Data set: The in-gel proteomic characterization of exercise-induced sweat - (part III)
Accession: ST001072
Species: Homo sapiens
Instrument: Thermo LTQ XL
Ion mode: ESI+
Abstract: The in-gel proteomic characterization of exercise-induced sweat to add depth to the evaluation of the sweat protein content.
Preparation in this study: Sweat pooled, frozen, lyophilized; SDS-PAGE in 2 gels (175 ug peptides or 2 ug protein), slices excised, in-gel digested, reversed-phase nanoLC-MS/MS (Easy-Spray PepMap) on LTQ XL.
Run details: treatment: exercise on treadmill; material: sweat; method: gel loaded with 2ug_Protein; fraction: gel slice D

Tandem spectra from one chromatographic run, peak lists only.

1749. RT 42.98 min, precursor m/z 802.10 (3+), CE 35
267.18 (864), 295.14 (1060),
408.06 (619), 462.33 (2864),
508.91 (1810), 536.20 (616),
555.33 (839), 565.48 (1920),
576.15 (545), 660.92 (1049),
666.66 (1000), 692.68 (677),
698.69 (646), 704.38 (6084),
706.30 (946), 729.45 (1549),
730.06 (684), 784.48 (776),
785.49 (534), 786.23 (2529),
790.60 (547), 841.39 (1703),
842.27 (552), 850.41 (6528),
906.76 (3137), 935.09 (9907),
935.79 (7402), 971.98 (668),
972.77 (1028), 990.51 (1986),
991.25 (1697), 999.10 (4407),
999.83 (3567), 1016.62 (574),
1055.96 (10000), 1388.73 (736)

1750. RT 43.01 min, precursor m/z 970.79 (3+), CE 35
534.24 (1368), 736.02 (3052),
736.69 (1010), 747.17 (1971),
760.45 (1134), 771.28 (916),
847.38 (1005), 888.12 (1285),
894.20 (1871), 899.95 (3745),
943.65 (1473), 948.74 (1609),
949.62 (1190), 952.58 (2561),
953.66 (2194), 955.67 (811),
958.32 (806), 1013.15 (1577),
1076.09 (929), 1119.78 (4207),
1132.62 (1038), 1169.31 (1354),
1180.38 (1248), 1189.31 (2705),
1217.72 (1243), 1226.82 (2220),
1246.19 (1725), 1255.34 (2690),
1305.86 (3154), 1331.54 (1636),
1340.58 (2198), 1349.46 (10000),
1368.88 (1492), 1440.80 (4141),
1441.81 (805), 1470.77 (2556)

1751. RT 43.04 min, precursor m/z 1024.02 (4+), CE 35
570.45 (2118), 639.03 (1868),
752.69 (2412), 811.55 (2201),
960.60 (1835), 974.00 (1807),
986.62 (1945), 987.65 (1687),
988.32 (1752), 996.63 (2705),
1000.51 (2136), 1002.30 (3884),
1005.68 (10000), 1006.52 (7705),
1007.24 (2949), 1009.25 (1724),
1042.76 (1854), 1065.57 (2295),
1071.71 (3086), 1087.59 (3584),
1088.73 (4336), 1132.21 (3115),
1169.55 (1802), 1174.83 (4592),
1195.17 (6055), 1226.83 (2100),
1252.52 (1802), 1275.84 (6519),
1276.78 (8740), 1277.78 (3240),
1283.01 (4238), 1316.28 (4207),
1404.98 (1836), 1420.71 (2908),
1525.99 (2622), 1761.96 (2310)

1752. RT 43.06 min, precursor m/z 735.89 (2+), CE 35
306.22 (1238), 369.25 (4246),
420.34 (2629), 482.40 (1455),
534.31 (8403), 535.30 (1346),
647.43 (7808), 648.53 (1564),
662.50 (1116), 668.85 (1215),
687.21 (1549), 711.57 (1094),
712.48 (1151), 716.09 (1311),
717.41 (4429), 718.35 (5811),
719.09 (2052), 720.78 (1462),
723.78 (2148), 725.96 (1168),
726.90 (2247), 727.60 (1860),
760.53 (5923), 783.63 (2864),
784.85 (2217), 824.40 (2739),
888.51 (4885), 889.61 (1890),
911.66 (1323), 912.42 (2710),
937.42 (3064), 989.59 (10000),
990.68 (2189), 1102.63 (2922),
1103.74 (1234), 1217.76 (2362)

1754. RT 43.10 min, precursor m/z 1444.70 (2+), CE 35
647.42 (1000), 760.55 (1008),
888.64 (720), 989.47 (1417),
1102.70 (1692), 1217.68 (3394),
1218.67 (773), 1294.83 (1117),
1329.58 (1306), 1330.42 (1046),
1338.26 (3042), 1347.64 (2439),
1382.69 (1771), 1383.67 (2299),
1384.66 (1042), 1400.71 (2927),
1401.64 (4624), 1404.11 (657),
1412.76 (858), 1413.55 (656),
1418.51 (7764), 1419.19 (1547),
1419.89 (1152), 1426.80 (2089),
1427.88 (715), 1470.27 (881),
1470.89 (10000), 1471.99 (2695),
1486.97 (862), 1541.86 (5254),
1542.87 (1133), 1612.99 (942),
1654.79 (744), 1671.73 (1852),
1727.12 (1338), 1873.87 (1733)

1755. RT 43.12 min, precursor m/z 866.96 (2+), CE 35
375.21 (2400), 446.39 (1628),
482.24 (2290), 547.48 (1338),
581.38 (1543), 599.44 (1142),
625.43 (1650), 668.30 (1010),
707.42 (4050), 766.99 (1043),
767.62 (1179), 812.51 (1774),
817.14 (1108), 835.07 (1192),
835.69 (5083), 848.59 (4800),
849.48 (3394), 850.38 (1652),
855.58 (1094), 880.35 (1140),
898.53 (1096), 926.99 (1013),
948.59 (3384), 976.57 (1340),
1026.56 (1345), 1050.24 (2917),
1051.16 (1226), 1134.62 (10000),
1233.72 (1083), 1269.29 (1654),
1287.41 (1147), 1320.74 (5244),
1340.51 (2177), 1358.47 (1809),
1453.55 (2832), 1471.51 (4106)

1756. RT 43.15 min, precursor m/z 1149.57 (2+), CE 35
591.53 (303), 653.38 (345),
782.35 (481), 841.41 (357),
856.48 (277), 875.98 (329),
885.31 (521), 895.51 (627),
1006.00 (923), 1006.70 (701),
1012.57 (615), 1014.93 (10000),
1015.60 (8530), 1024.56 (495),
1064.68 (1482), 1065.41 (610),
1115.07 (326), 1117.44 (1328),
1118.43 (284), 1124.96 (319),
1127.15 (350), 1127.87 (410),
1128.86 (435), 1131.46 (1371),
1132.58 (690), 1134.76 (589),
1171.60 (513), 1286.68 (1006),
1359.43 (396), 1442.86 (1000),
1514.76 (414), 1585.22 (283),
1673.76 (289), 1681.83 (1826),
1682.86 (1631), 1768.89 (837)

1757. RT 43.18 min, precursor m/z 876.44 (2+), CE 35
262.12 (725), 375.42 (748),
726.42 (969), 812.39 (10000),
817.25 (847), 821.09 (865),
821.79 (1470), 825.87 (2690),
838.52 (720), 854.07 (724),
854.71 (1449), 855.95 (3289),
857.12 (1187), 858.04 (1248),
858.70 (1906), 860.61 (1726),
863.31 (977), 927.64 (834),
928.34 (787), 941.11 (763),
965.06 (790), 967.61 (1746),
970.90 (1254), 1017.99 (866),
1023.95 (3545), 1024.77 (2496),
1055.08 (1501), 1067.04 (965),
1092.71 (1544), 1100.35 (1026),
1101.08 (1555), 1153.59 (4106),
1252.72 (1078), 1339.67 (2539),
1472.49 (760), 1490.72 (1263)

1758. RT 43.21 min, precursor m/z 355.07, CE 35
267.02 (10000), 284.93 (1489),
336.60 (424), 337.27 (432),
339.12 (438)

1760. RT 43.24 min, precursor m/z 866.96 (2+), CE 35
375.27 (1655), 446.21 (1415),
547.53 (1444), 613.49 (1692),
614.51 (1355), 625.55 (1667),
707.48 (3665), 767.62 (1328),
776.58 (2108), 777.61 (1510),
781.14 (2042), 803.63 (1376),
812.56 (2117), 835.54 (6147),
836.71 (1986), 848.59 (5220),
849.45 (1982), 853.37 (1299),
910.77 (1371), 948.56 (3340),
991.88 (1791), 1002.42 (1508),
1003.37 (1271), 1026.60 (1797),
1049.87 (2026), 1050.73 (2864),
1103.85 (1908), 1134.67 (10000),
1159.99 (2825), 1160.84 (2111),
1233.70 (1935), 1320.74 (3667),
1340.56 (1471), 1358.60 (1793),
1453.68 (3315), 1471.76 (4150)

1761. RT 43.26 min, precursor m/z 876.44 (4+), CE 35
726.34 (1443), 768.70 (1271),
797.97 (1550), 812.41 (10000),
821.15 (2299), 821.80 (1271),
825.56 (1737), 826.28 (4016),
838.95 (862), 854.49 (1732),
856.07 (4607), 857.80 (1464),
858.63 (2151), 859.66 (1333),
860.80 (1338), 863.05 (811),
927.62 (1085), 928.58 (897),
936.21 (977), 940.93 (1309),
964.55 (973), 967.63 (1193),
970.33 (1565), 971.34 (858),
1000.63 (995), 1016.74 (1190),
1024.12 (3667), 1025.00 (1324),
1054.99 (1522), 1063.65 (1208),
1067.29 (1638), 1092.69 (2585),
1100.38 (1227), 1101.32 (1913),
1153.62 (2271), 1339.95 (933)

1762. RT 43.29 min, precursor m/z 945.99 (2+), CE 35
339.19 (523), 467.30 (1373),
468.35 (537), 485.32 (581),
516.42 (1417), 629.38 (811),
678.30 (560), 695.30 (740),
703.93 (2698), 704.56 (1121),
768.48 (493), 792.42 (1215),
817.45 (445), 824.95 (626),
881.23 (440), 909.92 (446),
918.99 (399), 920.67 (1686),
921.63 (512), 927.72 (1962),
928.67 (2800), 929.47 (1775),
931.36 (371), 937.34 (1942),
1049.66 (2288), 1050.62 (795),
1082.52 (354), 1144.85 (970),
1173.95 (959), 1196.73 (1603),
1197.79 (623), 1245.56 (414),
1406.84 (10000), 1407.84 (4299),
1535.69 (645), 1699.99 (358)

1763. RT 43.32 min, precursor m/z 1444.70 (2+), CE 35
534.24 (816), 647.39 (958),
760.62 (748), 1102.82 (933),
1118.46 (936), 1158.65 (758),
1169.74 (740), 1217.70 (3049),
1294.79 (661), 1295.46 (675),
1313.79 (922), 1329.39 (634),
1330.32 (813), 1331.70 (757),
1338.53 (2278), 1347.35 (1100),
1383.40 (2393), 1384.66 (1333),
1400.79 (2036), 1401.75 (3237),
1402.55 (768), 1413.03 (603),
1418.65 (5884), 1419.71 (1270),
1426.84 (2507), 1427.75 (1672),
1470.82 (10000), 1471.85 (1649),
1486.36 (926), 1541.78 (3862),
1542.70 (1631), 1578.69 (728),
1613.09 (663), 1671.67 (1418),
1727.01 (746), 1874.13 (1150)

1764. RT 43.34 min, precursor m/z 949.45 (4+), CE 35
686.65 (1188), 793.52 (517),
806.56 (862), 817.38 (558),
847.69 (742), 871.98 (10000),
878.38 (665), 879.47 (1166),
883.81 (1180), 904.36 (1545),
905.26 (659), 908.84 (725),
912.95 (563), 916.19 (759),
928.64 (510), 930.48 (2094),
931.43 (3621), 932.59 (1493),
1005.35 (521), 1029.02 (1664),
1029.75 (628), 1036.48 (594),
1073.67 (1024), 1086.81 (1242),
1102.02 (569), 1110.76 (585),
1122.70 (612), 1128.86 (828),
1149.25 (1843), 1149.95 (1317),
1160.24 (560), 1178.32 (1848),
1179.15 (551), 1180.50 (514),
1181.43 (763), 1307.30 (1729)

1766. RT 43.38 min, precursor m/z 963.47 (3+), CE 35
534.24 (4976), 647.44 (2426),
673.37 (955), 674.38 (1059),
727.37 (1759), 736.00 (10000),
736.65 (2307), 760.48 (974),
771.61 (1769), 886.51 (1826),
937.64 (1442), 942.52 (961),
945.31 (1235), 946.05 (1375),
989.72 (776), 1051.64 (1266),
1073.17 (997), 1108.68 (1595),
1121.55 (3994), 1122.24 (2008),
1169.49 (1008), 1178.24 (6284),
1217.57 (1123), 1235.10 (1322),
1283.62 (978), 1292.28 (2710),
1347.59 (1549), 1357.67 (1747),
1358.28 (1334), 1400.64 (1406),
1401.63 (1538), 1418.63 (8047),
1419.79 (1733), 1453.61 (1060),
1470.88 (2156), 1471.95 (991)

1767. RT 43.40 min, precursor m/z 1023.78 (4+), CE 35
570.41 (4727), 681.43 (2212),
811.62 (4065), 833.48 (2021),
835.46 (3247), 973.57 (1842),
986.00 (3420), 993.29 (1932),
1002.05 (2546), 1004.24 (2529),
1005.88 (3711), 1006.76 (6699),
1051.29 (3054), 1057.05 (2399),
1060.65 (2289), 1065.36 (3513),
1088.86 (5303), 1094.97 (2659),
1132.37 (5054), 1169.31 (3503),
1175.41 (10000), 1176.68 (7222),
1195.31 (5713), 1232.43 (2820),
1245.55 (4121), 1252.55 (3423),
1275.52 (2437), 1276.79 (3521),
1281.03 (3147), 1283.51 (3508),
1316.37 (6763), 1328.03 (2979),
1354.85 (2590), 1576.33 (2236),
1641.41 (2773), 1762.00 (2764)

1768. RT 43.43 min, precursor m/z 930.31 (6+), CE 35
758.53 (7588), 770.23 (2314),
845.41 (2683), 853.89 (3142),
856.50 (3259), 858.38 (5513),
865.75 (2983), 875.06 (2600),
882.54 (3943), 886.57 (4243),
903.54 (5562), 907.28 (5400),
908.52 (4434), 911.15 (2634),
911.88 (5869), 912.67 (10000),
913.77 (2944), 915.10 (3608),
915.97 (2598), 917.91 (3496),
960.08 (2468), 961.13 (2429),
968.80 (3066), 999.16 (3521),
1009.13 (2319), 1017.29 (6235),
1037.28 (3167), 1081.56 (2324),
1099.73 (2467), 1138.42 (8042),
1144.39 (8345), 1161.83 (2344),
1182.06 (3896), 1183.73 (2527),
1200.93 (4348), 1205.43 (8696)

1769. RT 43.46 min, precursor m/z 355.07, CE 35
266.98 (10000), 284.48 (423),
285.13 (1087), 336.27 (214),
337.12 (672), 339.14 (407)

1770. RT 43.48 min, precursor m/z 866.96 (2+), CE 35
262.15 (1182), 446.35 (1862),
482.04 (1219), 547.25 (1360),
581.38 (1312), 598.65 (1137),
625.47 (1715), 668.39 (1057),
707.43 (3279), 785.59 (1145),
795.50 (5493), 796.50 (1268),
812.44 (1411), 818.00 (1761),
835.72 (4917), 838.62 (1213),
843.99 (1237), 848.38 (4019),
849.31 (4307), 854.25 (1544),
855.23 (1500), 948.67 (3762),
976.27 (1030), 977.90 (1104),
1034.95 (1295), 1049.61 (1036),
1050.27 (2205), 1134.12 (1185),
1134.80 (10000), 1192.82 (1069),
1233.79 (1765), 1320.86 (3755),
1340.31 (1790), 1358.64 (1034),
1453.48 (3728), 1471.77 (4277)

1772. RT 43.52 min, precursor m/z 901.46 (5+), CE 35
849.52 (474), 853.90 (1046),
858.48 (2455), 870.55 (634),
875.26 (1254), 877.76 (714),
879.70 (544), 882.09 (2803),
883.78 (559), 885.73 (616),
886.66 (403), 887.72 (848),
961.51 (2118), 962.52 (492),
968.36 (909), 972.99 (556),
992.02 (400), 996.41 (460),
1000.90 (748), 1029.11 (536),
1033.52 (1328), 1053.62 (634),
1057.64 (411), 1061.98 (2783),
1072.29 (479), 1090.24 (10000),
1091.17 (400), 1105.01 (390),
1110.35 (1201), 1111.18 (422),
1122.79 (825), 1138.22 (2185),
1144.20 (1224), 1181.74 (435),
1296.62 (505), 1377.96 (496)

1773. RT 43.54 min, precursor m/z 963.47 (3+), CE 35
420.22 (952), 534.40 (4902),
647.49 (2202), 674.55 (1071),
709.84 (1201), 727.30 (2428),
736.19 (10000), 760.58 (1466),
771.65 (2266), 886.75 (2561),
937.62 (2045), 945.68 (2166),
946.51 (1644), 1051.77 (1316),
1100.22 (1559), 1108.89 (1670),
1121.55 (3342), 1122.19 (3330),
1169.75 (2020), 1178.33 (4263),
1203.77 (2069), 1217.79 (972),
1235.46 (1361), 1292.38 (2839),
1329.86 (1431), 1338.64 (946),
1347.70 (1400), 1357.63 (1533),
1358.28 (1946), 1400.79 (1107),
1401.65 (1528), 1402.61 (1007),
1418.57 (7583), 1419.54 (2369),
1470.85 (2019), 1471.95 (1166)

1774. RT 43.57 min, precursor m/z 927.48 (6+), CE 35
758.48 (5986), 780.04 (4185),
836.89 (2174), 845.59 (2600),
854.10 (4885), 858.81 (4150),
882.49 (7002), 890.22 (2407),
896.78 (3669), 900.31 (5151),
903.69 (4521), 904.42 (4424),
905.40 (3081), 906.47 (2881),
909.58 (4260), 910.65 (2441),
912.27 (3452), 957.63 (5596),
964.21 (2241), 968.63 (5171),
973.07 (6401), 999.92 (2520),
1001.09 (2096), 1008.90 (4185),
1110.88 (7568), 1129.92 (3352),
1138.72 (5498), 1144.52 (5640),
1157.94 (3928), 1170.79 (2693),
1175.26 (3123), 1179.65 (5063),
1182.09 (2396), 1197.02 (8091),
1201.58 (10000), 1297.10 (3032)

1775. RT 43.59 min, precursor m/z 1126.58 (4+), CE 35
664.41 (1835), 779.43 (1743),
846.61 (1619), 878.57 (1924),
910.30 (4385), 973.18 (1467),
1048.06 (1907), 1052.28 (5435),
1053.78 (2053), 1094.50 (1456),
1110.26 (1871), 1111.01 (2242),
1182.08 (2690), 1209.70 (3201),
1210.31 (1984), 1220.14 (2213),
1220.77 (2744), 1242.87 (4741),
1266.10 (1620), 1275.64 (2223),
1280.61 (1818), 1281.34 (10000),
1291.27 (3357), 1296.82 (6665),
1312.84 (1686), 1318.51 (1692),
1319.17 (2944), 1328.63 (1647),
1334.50 (6113), 1343.23 (2993),
1344.02 (4089), 1356.83 (4348),
1378.39 (4209), 1405.41 (1510),
1415.89 (3000), 1819.92 (1619)

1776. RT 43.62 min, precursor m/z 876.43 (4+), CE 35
797.70 (3914), 798.37 (10000),
812.44 (1975), 820.13 (1295),
821.39 (1152), 825.72 (1198),
826.46 (4531), 851.83 (1731),
854.53 (960), 855.76 (1431),
856.40 (9692), 858.29 (1656),
859.32 (2063), 862.18 (1161),
862.86 (1024), 863.61 (1910),
903.22 (897), 936.32 (905),
941.20 (4424), 965.13 (1422),
970.22 (1035), 971.15 (1351),
978.91 (1750), 1000.80 (1044),
1016.94 (3933), 1024.38 (2559),
1049.27 (995), 1055.22 (3123),
1063.50 (7075), 1064.22 (4971),
1065.50 (895), 1071.71 (933),
1092.99 (5879), 1101.14 (2271),
1153.52 (1240), 1158.33 (1011)

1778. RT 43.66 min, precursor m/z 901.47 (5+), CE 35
846.60 (778), 854.02 (1899),
858.37 (3042), 871.04 (979),
875.24 (1460), 877.60 (856),
878.59 (1455), 879.61 (681),
882.14 (3127), 883.46 (840),
885.65 (622), 887.58 (933),
888.85 (696), 889.53 (1594),
961.58 (2225), 968.41 (995),
972.75 (801), 975.69 (861),
996.73 (941), 1001.00 (966),
1022.74 (679), 1029.28 (1188),
1033.67 (1584), 1053.41 (917),
1057.54 (995), 1061.93 (3494),
1072.69 (672), 1085.74 (844),
1086.52 (844), 1090.16 (10000),
1103.95 (577), 1110.46 (2499),
1122.95 (792), 1132.44 (867),
1138.38 (1981), 1144.21 (2739)

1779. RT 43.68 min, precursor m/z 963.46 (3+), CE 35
420.35 (1261), 534.26 (4543),
647.41 (2094), 673.41 (797),
709.76 (722), 727.65 (1946),
736.18 (10000), 760.55 (1251),
771.58 (1655), 886.45 (1553),
887.08 (1392), 888.57 (912),
937.67 (1064), 946.10 (764),
946.70 (934), 1001.87 (869),
1051.54 (987), 1108.51 (1248),
1121.99 (4722), 1151.69 (798),
1169.96 (1074), 1178.32 (5391),
1203.72 (1561), 1217.76 (1311),
1235.27 (1289), 1292.33 (2683),
1330.54 (812), 1347.66 (1135),
1358.29 (2344), 1400.80 (796),
1401.63 (1282), 1402.67 (903),
1418.59 (6235), 1419.65 (2216),
1470.91 (1957), 1471.83 (933)

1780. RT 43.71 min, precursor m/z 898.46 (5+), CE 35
777.51 (2230), 849.74 (2030),
854.15 (3076), 854.83 (2418),
862.40 (1904), 867.59 (2150),
871.14 (2465), 873.58 (2490),
875.18 (1987), 876.02 (3826),
876.76 (2505), 877.70 (3013),
878.60 (4292), 880.74 (6904),
881.68 (2089), 882.70 (3301),
884.57 (3005), 961.53 (3374),
963.87 (2246), 968.59 (2131),
996.73 (1989), 1025.41 (1938),
1029.42 (3391), 1053.46 (2603),
1057.61 (3425), 1086.01 (10000),
1086.80 (3726), 1087.67 (2607),
1105.14 (3604), 1111.01 (2598),
1117.18 (2351), 1123.76 (2291),
1133.18 (2197), 1138.61 (4932),
1139.58 (1929), 1166.52 (2957)

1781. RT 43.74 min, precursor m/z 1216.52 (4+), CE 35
562.56 (7598), 675.30 (5381),
803.69 (7373), 846.62 (5898),
932.61 (4119), 977.27 (7197),
1122.69 (9536), 1142.20 (5264),
1151.16 (8755), 1168.97 (5308),
1171.60 (7290), 1187.87 (5034),
1188.93 (4272), 1195.52 (4829),
1198.28 (7793), 1198.89 (10000),
1200.68 (5288), 1201.75 (5659),
1281.84 (6099), 1318.34 (5039),
1323.58 (4509), 1353.49 (8027),
1384.91 (4829), 1391.02 (5229),
1397.15 (8242), 1434.43 (5366),
1437.47 (4194), 1447.16 (7837),
1455.62 (4292), 1468.26 (4529),
1483.97 (4155), 1513.02 (4248),
1560.59 (4758), 1628.88 (7158),
1651.30 (5669), 1693.93 (5112)

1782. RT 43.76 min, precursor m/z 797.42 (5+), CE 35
543.22 (3215), 600.24 (4954),
713.63 (2700), 736.85 (2404),
760.86 (3542), 761.59 (6763),
773.59 (2888), 779.16 (5508),
779.99 (3735), 782.32 (2399),
784.11 (3689), 784.74 (7808),
785.70 (3499), 788.16 (2729),
828.31 (2639), 834.18 (3025),
840.50 (2092), 846.77 (5303),
861.07 (10000), 874.93 (2712),
875.60 (2517), 897.75 (3323),
907.46 (6172), 932.18 (2983),
938.68 (2098), 941.50 (3018),
960.03 (5830), 981.88 (4487),
1014.78 (8667), 1019.30 (2150),
1052.55 (2590), 1091.09 (6299),
1128.69 (3633), 1147.87 (2183),
1209.35 (4722), 1210.08 (3977)

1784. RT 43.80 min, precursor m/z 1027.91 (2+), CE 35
988.19 (10000)

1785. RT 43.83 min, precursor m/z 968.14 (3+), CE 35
365.28 (221), 432.25 (206),
632.42 (242), 745.46 (507),
779.32 (232), 847.09 (368),
860.48 (342), 870.05 (622),
876.04 (1051), 894.08 (220),
933.73 (273), 950.77 (623),
1058.28 (468), 1136.28 (270),
1139.80 (539), 1221.44 (291),
1227.35 (279), 1261.50 (245),
1264.98 (374), 1269.96 (10000),
1304.65 (410), 1313.48 (7544)

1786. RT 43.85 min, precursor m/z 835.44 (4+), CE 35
379.79 (1274), 653.50 (2015),
658.17 (1476), 662.36 (1443),
714.71 (1812), 719.94 (1066),
758.55 (6729), 759.61 (3118),
765.52 (10000), 780.28 (4736),
797.49 (1438), 803.13 (3369),
804.01 (1469), 817.14 (2260),
817.77 (2510), 818.58 (2542),
819.97 (1946), 822.16 (4841),
822.76 (2537), 855.35 (1890),
882.53 (1107), 932.65 (1929),
951.57 (2394), 1008.88 (6133),
1009.71 (2148), 1012.36 (1076),
1013.13 (1174), 1045.67 (1759),
1064.18 (1542), 1065.77 (1234),
1088.09 (1395), 1115.97 (1132),
1143.95 (1196), 1203.95 (1713),
1247.76 (1101), 1291.36 (3347)

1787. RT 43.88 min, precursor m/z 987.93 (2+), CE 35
588.36 (1248), 623.19 (887),
662.72 (1364), 671.60 (10000),
728.89 (726), 735.42 (1473),
846.83 (436), 868.55 (741),
884.14 (464), 896.30 (475),
921.54 (2920), 922.54 (1154),
932.53 (1913), 933.31 (598),
967.72 (1361), 968.72 (547),
969.76 (908), 970.58 (1552),
971.32 (635), 973.35 (813),
976.42 (733), 1026.45 (583),
1054.46 (637), 1080.55 (487),
1107.58 (3237), 1108.72 (1823),
1199.01 (450), 1201.41 (877),
1240.37 (778), 1243.07 (3357),
1243.99 (836), 1290.71 (452),
1299.65 (834), 1341.63 (435),
1342.96 (671), 1343.80 (520)

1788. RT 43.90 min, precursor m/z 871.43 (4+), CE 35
544.55 (2032), 666.44 (1069),
726.48 (2815), 798.72 (1122),
799.89 (2979), 806.84 (1022),
815.41 (1686), 816.24 (1420),
841.74 (908), 852.32 (7754),
853.74 (1606), 854.70 (2444),
855.58 (1133), 856.34 (1154),
859.37 (1246), 862.81 (1686),
863.60 (979), 902.17 (1802),
928.20 (1274), 935.84 (5464),
936.81 (945), 973.36 (1685),
992.53 (1027), 993.43 (1100),
1011.56 (5947), 1043.98 (2959),
1049.91 (5610), 1057.33 (1115),
1087.71 (10000), 1089.67 (1181),
1114.89 (1008), 1149.84 (1045),
1150.60 (1901), 1198.65 (980),
1199.41 (2510), 1346.76 (957)

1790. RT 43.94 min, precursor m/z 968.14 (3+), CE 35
365.16 (206), 432.27 (280),
632.42 (306), 745.53 (378),
847.01 (504), 860.49 (395),
870.08 (616), 876.04 (1226),
950.86 (366), 1058.16 (239),
1079.81 (202), 1139.85 (457),
1227.41 (320), 1236.44 (246),
1260.70 (224), 1261.41 (446),
1265.21 (254), 1269.95 (10000),
1304.84 (353), 1312.89 (314),
1313.50 (7075)

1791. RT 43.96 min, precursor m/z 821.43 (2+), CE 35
338.24 (300), 451.34 (280),
538.36 (930), 610.32 (206),
685.43 (877), 705.40 (261),
706.10 (276), 714.46 (10000),
715.08 (343), 756.54 (558),
764.94 (319), 803.58 (211),
903.59 (837), 957.66 (374),
1032.52 (1058), 1103.62 (1111),
1104.61 (528), 1216.84 (251),
1427.81 (566)

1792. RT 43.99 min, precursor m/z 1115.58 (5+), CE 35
844.60 (1149), 932.44 (1428),
942.97 (1622), 958.59 (1432),
959.55 (1603), 964.06 (1163),
964.70 (2018), 1043.52 (1401),
1045.59 (1149), 1052.99 (1285),
1056.52 (2922), 1094.88 (1172),
1096.59 (1320), 1098.69 (1471),
1099.38 (5200), 1100.16 (4526),
1103.42 (10000), 1159.61 (1482),
1175.63 (3281), 1184.17 (1787),
1196.19 (1774), 1199.89 (1215),
1200.59 (1742), 1201.69 (1229),
1213.26 (1599), 1224.50 (1821),
1228.93 (3782), 1229.60 (1265),
1241.22 (1151), 1256.52 (1238),
1257.34 (3142), 1269.60 (1365),
1285.88 (2966), 1334.51 (1396),
1343.56 (3904), 1445.81 (2581)

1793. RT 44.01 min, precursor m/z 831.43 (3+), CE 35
383.06 (587), 436.36 (572),
496.23 (654), 516.45 (1048),
567.32 (1349), 571.63 (704),
635.70 (987), 644.33 (1412),
645.00 (573), 700.85 (677),
714.41 (575), 758.42 (853),
759.52 (623), 775.13 (831),
782.41 (901), 801.35 (575),
810.60 (1005), 812.89 (589),
813.79 (1993), 814.84 (975),
815.93 (652), 818.59 (576),
871.43 (600), 890.24 (3660),
963.52 (4363), 964.17 (4077),
999.27 (10000), 1001.50 (756),
1008.97 (555), 1055.82 (7319),
1112.09 (2739), 1112.75 (2231),
1161.56 (784), 1162.28 (814),
1205.62 (1044), 1461.74 (689)

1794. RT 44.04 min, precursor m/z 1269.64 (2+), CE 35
432.36 (3196), 531.46 (2546),
745.48 (10000), 860.61 (3816),
867.54 (3105), 959.61 (3962),
982.38 (6899), 1095.79 (2720),
1183.77 (4319), 1200.82 (3723),
1205.97 (2292), 1212.70 (3108),
1223.62 (4458), 1243.20 (2388),
1245.12 (3711), 1251.55 (7134),
1252.59 (7720), 1253.55 (3684),
1315.81 (3289), 1316.79 (2812),
1320.56 (2556), 1338.86 (5225),
1426.82 (2625), 1443.67 (4451),
1540.01 (3323), 1557.00 (7661),
1558.05 (4399), 1579.77 (3625),
1671.87 (9180), 1673.04 (6162),
1678.78 (3613), 1787.12 (5557),
1793.93 (9141), 1795.00 (4285),
1906.93 (3284), 1908.06 (2517)

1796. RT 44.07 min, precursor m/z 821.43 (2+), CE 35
338.32 (289), 451.40 (219),
538.40 (828), 685.45 (909),
705.65 (422), 714.41 (10000),
715.17 (441), 739.37 (207),
756.55 (634), 764.98 (262),
903.56 (895), 957.41 (412),
1032.66 (920), 1103.57 (1290),
1104.60 (438), 1216.77 (206),
1304.62 (256), 1427.76 (562)
